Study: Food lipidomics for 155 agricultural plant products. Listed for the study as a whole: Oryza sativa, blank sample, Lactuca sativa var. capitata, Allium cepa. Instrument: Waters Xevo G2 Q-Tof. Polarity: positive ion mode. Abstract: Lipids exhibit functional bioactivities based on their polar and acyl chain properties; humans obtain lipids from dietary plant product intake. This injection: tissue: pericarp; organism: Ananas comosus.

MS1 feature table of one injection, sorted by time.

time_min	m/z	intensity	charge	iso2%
10.84	979.8811	1.1e3	-	-
10.84	167.0312	3.7e2	-	-
10.85	692.5095	3.6e2	-	-
10.85	1002.9516	5.2e2	1	-
10.85	871.5635	5.2e2	-	-
10.85	188.9594	1.0e3	-	-
10.85	450.3529	3.9e2	-	-
10.85	1019.8754	3.8e2	-	-
10.86	149.9306	9.0e2	-	-
10.86	988.9358	7.0e2	-	-
10.86	125.1083	6.1e2	-	-
10.87	979.9001	9.7e2	-	-
10.87	1349.1729	5.5e2	-	-
10.87	279.1564	4.6e2	-	-
10.87	147.9323	1.5e3	-	-
10.87	118.0875	4.4e2	-	-
10.88	279.1631	3.9e2	-	-
10.88	990.9155	3.8e2	-	-
10.89	171.1554	6.8e2	-	-
10.89	125.1116	4.3e2	-	-
10.90	950.8880	4.3e2	-	-
10.91	718.5381	6.7e2	-	-
10.91	167.0364	4.5e2	-	-
10.92	114.0934	4.6e2	-	-
10.92	207.1584	7.9e2	-	-
10.92	988.9260	7.4e2	-	-
10.92	450.3602	6.8e2	-	-
10.92	128.1079	5.4e2	-	-
10.93	111.0929	9.5e2	-	-
10.93	989.9227	7.9e2	-	-
10.95	955.8962	7.8e2	-	-
10.95	129.1015	5.5e2	-	-
10.95	338.3456	5.2e2	-	-
10.95	279.1644	4.2e2	-	-
10.96	392.2873	4.4e2	-	-
10.96	871.5747	3.7e2	-	-
10.97	169.1345	9.3e2	-	-
10.97	690.5152	5.2e2	-	-
10.97	872.5677	4.3e2	-	-
10.97	167.0375	4.1e2	-	-
10.97	942.9132	3.9e2	-	-
10.97	125.1063	3.8e2	-	-
10.98	279.1595	4.3e2	-	-
10.98	207.1454	4.1e2	-	-
10.98	149.0237	1.3e3	-	-
10.98	128.1087	3.7e2	-	-
10.99	940.8658	6.7e2	1	-
10.99	139.1241	4.8e2	-	-
11.00	190.9585	9.4e2	-	-
11.00	427.3778	8.2e2	-	-
11.00	940.8813	1.3e3	-	-
11.00	1003.7426	4.3e2	-	-
11.01	916.8731	6.1e2	-	-
11.01	199.0986	4.3e2	-	-
11.01	942.8929	3.7e2	-	-
11.01	169.1394	8.1e2	-	-
11.01	981.8976	6.5e2	-	-
11.02	690.4991	6.9e2	-	-
11.02	147.9331	9.7e2	-	-
11.03	149.9343	6.8e2	-	-
11.03	167.0348	4.5e2	-	-
11.03	171.1520	5.7e2	-	-
11.04	914.8834	7.3e2	-	-
11.04	279.1546	6.6e2	-	-
11.04	129.1045	6.5e2	-	-
11.05	139.1238	4.8e2	-	-
11.07	427.3779	6.6e2	-	-
11.07	128.1078	5.5e2	-	-
11.07	1363.2883	3.9e2	-	-
11.08	207.1579	7.6e2	-	-
11.08	114.0937	3.9e2	-	-
11.08	450.3509	3.9e2	-	-
11.09	170.1301	1.3e3	-	-
11.09	149.0253	1.1e3	-	-
11.09	169.1367	6.1e2	-	-
11.09	155.1172	4.2e2	-	-
11.09	392.2954	3.9e2	-	-
11.10	169.1334	9.8e2	-	-
11.10	129.1007	5.9e2	-	-
11.10	871.5688	5.4e2	-	-
11.10	1092.8121	4.0e2	-	-
11.11	427.3807	6.5e2	-	-
11.12	391.2868	1.6e3	-	-
11.12	1363.2530	8.3e2	-	-
11.12	872.5626	4.3e2	-	-
11.12	155.1194	4.2e2	-	-
11.13	209.0767	3.8e2	-	-
11.13	279.1564	6.1e2	-	-
11.14	871.5417	4.3e2	-	-
11.14	137.1070	4.3e2	-	-
11.14	199.1704	3.7e2	-	-
11.15	111.0977	4.6e2	-	-
11.16	719.4479	4.7e2	-	-
11.17	392.2896	6.3e2	-	-
11.17	943.9049	4.4e2	-	-
11.19	188.9563	8.0e2	-	-
11.19	207.1590	4.8e2	-	-
11.19	1093.8290	3.6e2	-	-
11.20	125.1085	6.7e2	-	-
11.20	1094.3021	6.5e2	-	-
11.20	169.1345	9.7e2	-	-
11.21	149.9314	1.5e3	-	-
11.21	301.2177	4.7e2	-	-
11.21	167.0324	3.8e2	-	-
11.22	190.9570	1.1e3	-	-
11.22	1094.2854	5.1e2	-	-
11.22	1364.2561	5.0e2	-	-
11.22	964.9337	4.6e2	-	-
11.22	170.1300	1.5e3	-	-
11.22	188.9574	6.6e2	-	-
11.22	151.1225	6.4e2	-	-
11.22	871.5671	5.2e2	-	-
11.22	1068.0630	3.8e2	-	-
11.23	1363.2839	3.7e2	-	-
11.23	121.1238	3.6e2	-	-
11.23	1272.2089	5.3e2	-	-
11.23	1067.0126	4.7e2	-	-
11.24	450.3489	5.4e2	-	-
11.24	1091.7963	4.2e2	-	-
11.24	142.1211	4.9e2	-	-
11.24	183.1508	4.5e2	-	-
11.24	1092.8024	8.7e2	-	-
11.25	954.9066	4.5e2	-	-
11.25	1091.8098	4.6e2	-	-
11.25	943.8849	3.8e2	-	-
11.26	125.1087	7.2e2	-	-
11.26	1093.8059	5.8e2	-	-
11.26	391.2890	1.4e3	-	-
11.26	928.8881	6.4e2	1	-
11.27	188.9607	8.8e2	-	-
11.27	1067.0227	7.0e2	-	-
11.27	128.1091	3.9e2	-	-
11.27	871.5600	5.5e2	-	-
11.27	964.9266	5.1e2	-	-
11.27	1068.0244	8.7e2	-	-
11.28	391.2824	1.7e3	1	-
11.28	128.1056	4.0e2	-	-
11.28	955.9129	3.8e2	-	-
11.29	902.8594	1.3e3	1	29
11.29	149.0246	1.1e3	-	-
11.29	151.1183	4.0e2	-	-
11.29	1091.3080	3.8e2	-	-
11.29	1364.2687	4.2e2	-	-
11.30	1094.3017	5.1e2	-	-
11.30	1363.3134	4.7e2	-	-
11.30	111.0927	1.3e3	-	-
11.30	167.0343	6.3e2	-	-
11.31	301.2169	6.9e2	-	-
11.31	139.1239	5.2e2	-	-
11.31	1006.8972	6.6e2	-	-
11.32	980.9087	7.3e2	-	-
11.32	1007.9285	5.0e2	-	-
11.33	183.1485	6.3e2	-	-
11.33	1091.7892	4.9e2	-	-
11.33	428.3816	3.6e2	-	-
11.33	902.8522	8.6e2	-	-
11.33	171.1475	4.4e2	-	-
11.34	1068.0396	5.4e2	-	-
11.34	147.9328	1.4e3	-	-
11.34	149.9318	1.2e3	-	-
11.34	1092.2982	8.1e2	-	-
11.34	129.1022	5.7e2	-	-
11.34	1092.7825	8.2e2	-	-
11.34	190.9593	7.9e2	-	-
11.35	1093.2997	8.4e2	2	-
11.36	129.1051	6.0e2	-	-
11.36	871.5678	5.2e2	1	-
11.36	902.8684	4.4e2	-	-
11.37	188.9593	1.0e3	-	-
11.37	1032.0097	9.2e2	-	-
11.38	1007.9270	4.2e2	-	-
11.39	147.9276	6.6e2	-	-
11.39	1067.0310	4.6e2	-	-
11.39	1092.8143	4.4e2	-	-
11.40	125.1084	5.9e2	-	-
11.40	301.2148	5.1e2	-	-
11.40	171.1414	4.7e2	-	-
11.41	1067.0077	8.8e2	1	-
11.41	392.2815	4.4e2	-	-
11.41	147.9354	1.0e3	-	-
11.41	392.2881	5.5e2	-	-
11.42	1030.9877	5.2e2	-	-
11.42	1091.7950	4.6e2	-	-
11.42	125.1051	4.0e2	-	-
11.42	692.5228	3.7e2	-	-
11.43	139.1218	5.7e2	-	-
11.44	1093.7928	4.4e2	-	-
11.44	149.0244	1.1e3	-	-
11.44	198.1622	3.8e2	-	-
11.44	1092.3159	5.5e2	-	-
11.44	279.1609	4.3e2	-	-
11.45	169.1369	6.3e2	-	-
11.45	1093.7675	5.5e2	-	-
11.45	137.1112	4.9e2	-	-
11.46	207.1602	7.1e2	-	-
11.46	169.1346	1.1e3	-	-
11.46	139.1246	4.4e2	-	-
11.46	714.5004	3.8e2	-	-
11.47	427.3708	7.0e2	-	-
11.47	151.1258	4.1e2	-	-
